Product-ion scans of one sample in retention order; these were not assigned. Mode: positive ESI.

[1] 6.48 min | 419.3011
over 10% at m/z 93.0532 105.0317 106.0350 119.0817 127.0784 130.0087 163.0753 163.1079 164.0789 241.1878 245.1468 251.0654 329.2060 338.2238 339.1543 353.1979 371.2004 398.6757 417.1866.

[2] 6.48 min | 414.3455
over 10% at m/z 121.0668 133.0858 165.0919 271.1529 272.1549 397.2924 398.2966.
up to 10% at m/z 92.0605 105.0341 163.0785 177.1088 185.9572 209.1170 217.0840 239.1727 247.2056 289.2183 291.2338 310.1548 322.1487 333.1448 333.3094.

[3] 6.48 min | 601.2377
over 10% at m/z 105.0321 113.0612 135.1154 149.0555 165.1277 176.1219 189.0908 233.0749 290.1420 307.2680 321.2268 339.2887 340.1718 342.1070 353.1866 411.2380 437.2921 505.3003 571.8854 593.9204 594.4205 597.8964.

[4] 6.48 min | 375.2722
over 10% at m/z 99.0539 119.0513 135.0414 243.1307 341.2042 373.2384.

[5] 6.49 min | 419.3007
over 10% at m/z 105.0343 127.1480 133.0803 141.1177 149.0247 155.1038 163.0751 164.0768 199.1284 207.0957 221.1867 280.1049 300.1943 330.6651 346.2456 358.2292 383.2782 394.2080 395.2614 399.2954 401.2166 417.3446.

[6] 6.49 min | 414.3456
over 10% at m/z 135.0808 165.0927 271.1532 272.1577 369.1648 397.2947 398.2995.
up to 10% at m/z 91.0523 107.0549 121.0646 133.0828 154.9330 163.0763 191.0425 197.0270 209.1205 245.0816 245.1407 291.2326 292.2287 409.2650 414.3445.

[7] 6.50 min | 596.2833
over 10% at m/z 105.0327 149.0587 163.0745 193.0855 221.1169 309.2134 341.1002 342.1075 369.1324 399.1492.
up to 10% at m/z 107.0796 146.0873 164.0841 222.1197 254.1432 341.9013 360.1255 370.1382 429.3224 507.2868 530.8025 587.9097.

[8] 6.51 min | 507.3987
over 10% at m/z 424.3640 425.3632 429.3187 429.3807 430.3207 498.8522 499.3624 499.8616 501.3344 501.8371.
up to 10% at m/z 199.1284 406.2632 407.3347 408.3366 426.3673 467.7971 485.8158 498.3528 504.3248 504.6930 505.3708 505.8654.

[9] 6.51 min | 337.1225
over 10% at m/z 137.1126 162.1294 193.1505 220.1738 322.2845.

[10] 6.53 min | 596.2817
over 10% at m/z 105.0343 149.0592 163.0750 164.0804 193.0870 221.1153 341.1008 342.1075 399.1417.
up to 10% at m/z 91.0541 133.0885 150.0621 151.0647 194.0910 211.0952 222.1239 261.1477 343.1097 370.1372 415.2565 593.3400 594.3803.

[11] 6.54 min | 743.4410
over 10% at m/z 125.0974 313.2752 483.3682 484.3700 485.3774 729.5255 730.5335.
up to 10% at m/z 98.1024 109.0284 136.0831 171.0947 314.2755 327.2034 410.2468 416.2364 464.2922 551.3019 571.3294 574.3796 591.8835 663.3738 719.3550.

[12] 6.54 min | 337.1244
over 10% at m/z 117.0210 129.0177 131.0036 285.0812 335.2141.

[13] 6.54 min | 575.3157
over 10% at m/z 105.0322 125.9358 142.9356 145.1037 149.0585 169.9657 193.0491 193.0864 204.1137 213.0111 239.0864 276.2219 284.2057 397.3311 451.3167 455.3317 460.2143 471.4351 495.3216 496.4228 549.2311 573.3925.

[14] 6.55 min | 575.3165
over 10% at m/z 163.0743 188.1033 193.0861 200.1311 221.0788 239.0866 240.0898 243.1493 250.1872 337.1049 338.1068 340.2084 365.1321 427.2996 455.3341 471.3305 481.3068 495.3202 496.4201 497.4293 556.8051 573.2570.

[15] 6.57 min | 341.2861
over 10% at m/z 105.0320 163.0750 164.0757.
up to 10% at m/z 116.0711 141.1128 172.0194 207.1069 263.0273 288.9511 339.3655.

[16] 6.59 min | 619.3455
over 10% at m/z 142.9387 185.1096 195.0626 239.0896 253.0951 265.1048 283.1115 306.1726 309.1296 319.2257 499.3604 500.3665 515.3558 516.3527 539.3623 540.3570 541.4775 599.4747 604.8684 617.2886 617.3639 617.4282.

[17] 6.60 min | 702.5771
over 10% at m/z 102.0663 109.0637 113.0971 127.1455 146.0983 151.0769 220.0969 221.1423 228.1237 277.1445 292.8474 315.2889 334.2320 365.1379 397.2495 438.1657 494.1406 525.8348 537.4094 605.4455 685.5096 686.5198.

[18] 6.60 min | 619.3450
over 10% at m/z 107.0075 133.0865 142.9415 190.7897 198.0133 215.1608 232.1289 239.0874 265.1097 363.2485 369.8716 455.3335 482.2669 486.7043 499.3611 500.3626 506.5793 539.3442 539.4156 599.3070 599.4667 617.2771.

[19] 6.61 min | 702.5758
over 10% at m/z 117.0919 128.0643 162.1369 262.1125 309.1892 320.1748 350.2040 354.2300 361.7268 365.1373 367.2190 389.2485 469.3394 503.3046 503.7686 605.4210 606.4354 644.3001 680.0581 685.5104 686.4241 686.5145.

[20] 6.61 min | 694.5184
over 10% at m/z 103.0569 112.0488 133.0861 139.1125 155.0641 157.1221 177.1097 187.1466 221.1423 232.1350 273.1410 287.1123 287.1999 323.2058 365.1361 370.6942 381.1092 399.2595 457.7694 536.3499 548.2764 690.5341.

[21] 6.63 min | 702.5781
over 10% at m/z 183.2074 332.2140 365.1267 587.4128 605.4258 606.4278 607.4336 685.5047 686.5101.
up to 10% at m/z 133.0835 168.1071 191.0945 209.1290 249.1599 265.1704 365.1834 417.3199 421.3463 445.2815 447.3185 604.4233 608.3693.

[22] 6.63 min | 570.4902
over 10% at m/z 97.0987 102.0642 127.1479 149.0894 175.1154 177.1112 183.2047 213.0255 221.1387 266.1707 315.2842 371.2260 372.2373 509.4138 537.0016 540.2289 553.4310 554.4338 555.4473.
up to 10% at m/z 163.0724 199.1226 230.0555.

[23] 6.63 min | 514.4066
over 10% at m/z 495.3887 505.8647 506.3645 512.4162.
up to 10% at m/z 133.0855 301.2738 414.7592 496.3922.

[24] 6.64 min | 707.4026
over 10% at m/z 142.9391 161.0955 177.1153 227.1315 283.1142 284.1197 313.2752 319.2149 364.1925 365.1350 499.3470 500.3694 587.4146 588.4140 589.4172 606.1989 606.4216 607.4316 627.4604 668.4733 703.5417 704.5427.

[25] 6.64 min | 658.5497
over 10% at m/z 111.0848 124.0619 144.9791 145.0126 177.1100 183.2085 221.7842 233.0688 254.1399 275.2017 287.1724 327.2049 459.2766 561.3985 562.4006 563.4062 577.3679 583.4359 597.4442 641.4825 642.4956 643.4980.

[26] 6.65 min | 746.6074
over 10% at m/z 631.4385 649.4510 650.4543 729.5364.
up to 10% at m/z 111.0702 142.9372 186.0955 221.1433 239.0865 256.1628 271.2581 277.0948 315.2852 365.1302 401.1525 423.1317 525.3788 646.5076 649.5944 651.4528 666.4187 729.3984.

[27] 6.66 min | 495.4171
over 10% at m/z 133.0858 134.0877 169.1950 177.1134 178.1137 210.1163 213.2222 220.1263 221.1376 239.1458 257.2469 265.1662 276.1483 301.2765 327.1978 328.2076 384.2404 384.7352 451.3676 484.8493 486.3214 493.3651.

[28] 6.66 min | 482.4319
over 10% at m/z 133.0852 195.1227 221.1384 283.1754 284.1797 465.3774 466.3798.
up to 10% at m/z 134.0898 177.1110 183.2132 198.9936 224.1414 243.1865 265.1626 271.2650 275.1885 309.1891 315.2896 340.7073 407.2966 458.3437 480.2474.

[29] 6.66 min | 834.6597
over 10% at m/z 133.0859 161.1258 177.1139 254.0448 273.1376 309.1891 310.1687 315.2913 331.2255 354.2112 387.2153 485.2797 513.3856 589.5012 618.2363 635.3854 737.5019 738.5059 817.5933 818.5912 831.4446 832.6119.

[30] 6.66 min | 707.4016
over 10% at m/z 109.1031 117.0898 199.1283 232.1289 257.2554 283.2631 337.1862 365.1356 367.1503 407.2722 411.3145 414.1985 456.2095 581.8558 587.4175 607.3842 607.4307 627.4700 636.4464 703.5400 704.5535 705.5532.

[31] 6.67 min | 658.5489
over 10% at m/z 122.1055 131.0695 133.0872 166.0871 175.1259 177.1155 179.1319 183.1375 268.1628 271.2679 309.1977 311.2261 324.1608 342.2697 353.2203 365.1339 519.7842 551.3204 620.8640 641.4828 642.4776 643.4919.

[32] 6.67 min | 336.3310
over 10% at m/z 133.0855 151.0965 319.2847.
up to 10% at m/z 99.1152 111.0786 119.9707 125.1294 128.1520 129.9883 134.0872 152.1001 169.1981 202.8884 213.2183 246.9180 257.2470 302.2679 319.3286 320.2846 334.2573.

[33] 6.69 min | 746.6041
over 10% at m/z 133.0858 168.1045 175.0958 177.1138 221.1347 223.1631 227.2416 265.1694 309.1890 313.1591 321.1181 337.2226 359.9931 414.9108 415.1903 420.2289 649.4479 650.4526 729.5441 730.5342 731.5416 732.5428.

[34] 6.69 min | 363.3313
over 10% at m/z 111.1141 127.1456 133.0860 134.0889 146.0944 151.0957 154.9378 163.0698 164.0793 169.1951 177.1106 195.1227 196.1279 197.1245 213.2234 243.0965 257.2447 319.2820 331.1277.
up to 10% at m/z 107.0696.

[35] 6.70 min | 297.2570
over 10% at m/z 109.1010 121.1017 123.1204 137.0985 233.0688 234.2327 255.2948 257.2476 275.2590 277.2834 283.2579.

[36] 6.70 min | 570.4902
over 10% at m/z 177.1104 297.2415 353.2128 371.2256 553.4286 554.4297 555.4315.
up to 10% at m/z 133.0844 175.0970 180.9967 183.2101 184.2207 229.1397 239.0189 265.1694 272.2643 287.1695 313.2858 487.2306 509.7881 538.8598 568.8560.

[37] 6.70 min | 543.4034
over 10% at m/z 138.0840 144.1138 182.1155 199.1479 200.1592 205.0293 240.1113 296.1961 297.2458 310.1726 311.1937 314.2296 316.2888 354.1982 374.9782 395.2650 405.1884 447.3270 461.2768 506.3509 541.3425 541.8445.

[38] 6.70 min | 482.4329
over 10% at m/z 133.0872 177.1106 283.1742 285.1806 315.2843 465.3791 466.3842.
up to 10% at m/z 121.9693 141.1090 148.9802 156.1826 193.1172 193.9995 195.1365 219.1510 243.1492 271.2602 284.1775 340.2157 349.7129 359.1903 467.3877.

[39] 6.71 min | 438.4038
over 10% at m/z 133.0854 177.1115 239.1480 303.2019 421.3522.
up to 10% at m/z 135.0876 135.1177 151.0964 175.0943 193.9275 199.1198 209.1175 224.1533 227.2297 241.1537 243.1337 312.7546 335.2176 380.8685 385.2733 408.7219 422.3484.

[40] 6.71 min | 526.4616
over 10% at m/z 133.0864 177.1109 183.2110 221.1377 315.2879 327.2022 509.4068 510.4094 511.4098.
up to 10% at m/z 119.0904 146.9946 175.0944 199.1227 239.1460 245.1414 265.1717 271.2659 283.1793 328.2021 421.3605 465.3794 469.3303.

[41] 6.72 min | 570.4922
over 10% at m/z 133.0854 177.1108 265.1646 309.1891 315.2913 371.2270 553.4297 554.4336 555.4319.
up to 10% at m/z 113.0992 131.0779 139.1125 227.1638 232.1349 280.1446 350.1853 351.2353 372.2234 518.9777 529.3511 539.5038 552.3152.

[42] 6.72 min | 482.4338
over 10% at m/z 155.1012 177.1127 283.1740 284.1747 315.2888 465.3782 466.3834.
up to 10% at m/z 127.1457 133.0864 183.2127 199.1170 210.1365 220.8880 221.1304 231.1243 239.1492 253.2406 271.2843 283.2278 293.1808 336.0518 378.2037.

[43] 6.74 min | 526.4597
over 10% at m/z 133.0865 177.1111 189.0443 327.2008 328.2026 509.4040 510.4086 511.4103.
up to 10% at m/z 79.0200 135.1015 177.1391 183.2087 222.1470 283.1796 284.1721 310.1792 315.2932 355.2934 375.7679 409.3130 440.1237 451.3205.

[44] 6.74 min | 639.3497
over 10% at m/z 265.1598 271.2653 325.1970 326.2024 337.1045 365.1379 459.2800.
up to 10% at m/z 95.0855 133.0871 157.0834 184.2126 221.1410 272.2643 287.1763 309.1821 315.2924 338.1096 353.2203 424.1670 425.2036 434.2334 637.1539.

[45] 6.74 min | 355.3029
over 10% at m/z 99.0608 125.0938 131.0900 227.1338 312.2767 313.2977 314.2956 331.3000 338.2823 349.3386 353.1815.

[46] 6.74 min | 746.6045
over 10% at m/z 127.1367 133.0875 175.1049 194.0632 207.1442 221.1338 242.8889 254.8567 265.1759 267.0700 315.2843 322.8270 353.2614 355.2807 363.0665 424.0360 599.2923 649.4577 729.5385 730.5433 743.4451 744.5372.

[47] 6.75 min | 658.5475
over 10% at m/z 133.0860 177.1117 265.1661 315.2899 459.2795 641.4833 642.4894 643.4905.
up to 10% at m/z 127.1479 161.1233 178.1154 183.2094 222.1384 239.1495 273.2657 309.1879 316.2949 353.2159 355.2446 397.2379 655.3904 656.3257.

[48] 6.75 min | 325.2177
over 10% at m/z 119.0838 189.0661 198.0327 209.1836 267.2669 269.1343 273.8773 284.2759 285.2739 288.2553 303.0980 303.2884 323.2890.

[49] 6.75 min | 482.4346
over 10% at m/z 133.0852 177.1142 195.1258 221.1419 283.1749 284.1788 315.2900 465.3784 466.3834 467.3847.
up to 10% at m/z 107.0815 112.0824 117.0876 131.0672 134.0866 183.2121 239.1500 328.2506 340.2047 384.2377 423.3264 432.1312.

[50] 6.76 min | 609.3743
over 10% at m/z 132.9838 149.0627 174.1354 177.1311 187.1438 188.0942 195.1282 201.1195 219.8609 265.1758 282.9133 304.6923 337.1094 339.2482 376.8940 445.3653 450.7900 510.4077 525.1145 546.4016 591.3029 607.3248.

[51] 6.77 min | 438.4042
over 10% at m/z 133.0875 151.0980 177.1113 239.1488 421.3511 422.3562.
up to 10% at m/z 111.1177 124.0796 134.0889 183.2101 189.1591 195.1215 221.1404 240.1538 265.1607 315.2906 321.1857 340.2113 393.2278 416.1914 418.0592 423.3664.

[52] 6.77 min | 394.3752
over 10% at m/z 177.1125 195.1216 196.1232 377.3248 378.3296.
up to 10% at m/z 133.0838 183.2093 253.1708 333.3000 349.1107 351.1903 355.2182 376.1995 379.3278.

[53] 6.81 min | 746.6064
over 10% at m/z 89.0599 113.0591 118.1053 147.1175 177.1167 207.0612 245.1388 285.2725 303.2366 355.2763 393.9815 435.2532 459.3020 547.3276 547.4061 559.2755 565.3478 613.1108 685.5128 729.5391 730.5386 731.5355.

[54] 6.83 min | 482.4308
over 10% at m/z 133.0883 177.1143 183.2116 195.1209 271.2637 283.1742 465.3796 466.3795 467.3867.
up to 10% at m/z 107.0096 166.9928 178.1196 182.2159 185.1529 200.1311 221.1339 235.0917 362.7257 377.3202 421.3499 439.2234 480.2214.

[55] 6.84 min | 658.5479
over 10% at m/z 117.0895 133.0847 146.1016 161.1132 177.1116 189.0142 222.1367 265.1643 281.2404 309.1911 315.2933 328.2074 331.1902 335.2722 353.1656 364.2152 428.2755 459.2832 471.3183 641.4847 642.4869 643.4935.

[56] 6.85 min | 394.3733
over 10% at m/z 133.0847 177.1115 195.1229 196.1235 197.1273 353.1731 377.3255 378.3267 392.2823.
up to 10% at m/z 113.1330 125.1293 127.1456 134.0912 152.0976 183.2169 191.0863 211.0280 271.2753 353.2426.

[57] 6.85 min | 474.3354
over 10% at m/z 195.1217 377.3256 378.3267 379.3312 384.1852.
up to 10% at m/z 121.1057 133.0848 144.0780 146.0968 147.0459 172.1759 184.9635 196.1328 224.1384 226.1879 271.2560 277.1453 309.2065 377.2762 395.3656 413.1470 459.2805.

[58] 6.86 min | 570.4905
over 10% at m/z 177.1129 271.2607 315.2890 371.2283 372.2313 553.4312 554.4370.
up to 10% at m/z 100.9705 133.0862 139.0492 143.1060 175.0970 221.1379 227.2358 245.2370 265.1633 283.1776 316.2825 327.1898 373.2363 551.3110 555.4381.

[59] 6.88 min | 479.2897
over 10% at m/z 133.0862 177.1112 183.2119 221.1433 283.1759 315.2861 399.3080 465.3773.
up to 10% at m/z 129.0696 179.9978 192.1156 207.0641 257.1024 306.1621 335.1812 374.2433 388.8876 399.2094 400.3087 401.3203 431.1606 438.2280.

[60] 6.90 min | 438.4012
over 10% at m/z 133.0855 239.1488 240.1514 421.3528.
up to 10% at m/z 177.1113 183.2065 195.1215 239.0188 271.2613 395.1757 422.3550.

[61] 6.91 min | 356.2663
over 10% at m/z 99.0611 105.0361 109.1010 127.1142 149.1015 163.0741 179.1505 197.2291 211.1665 223.2017 259.2612 263.2299 277.3065 281.2470 293.2896 295.2883 296.2833 303.2641 331.2181 331.3036 338.8711 340.2933.

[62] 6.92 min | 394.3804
over 10% at m/z 133.0861 195.1222 377.3249 378.3271.
up to 10% at m/z 107.0680 149.0262 151.0950 177.1098 196.1249 353.1809.

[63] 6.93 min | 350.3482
over 10% at m/z 133.0864 151.0958 152.1003 333.2982.
up to 10% at m/z 113.1330 119.0872 134.0892 137.1287 143.0846 149.1330 193.0784 209.1663 227.2341 314.2859 331.2733 334.3104 348.2966.

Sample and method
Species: Homo sapiens
MS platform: maXis
Material: skin swab
Dataset: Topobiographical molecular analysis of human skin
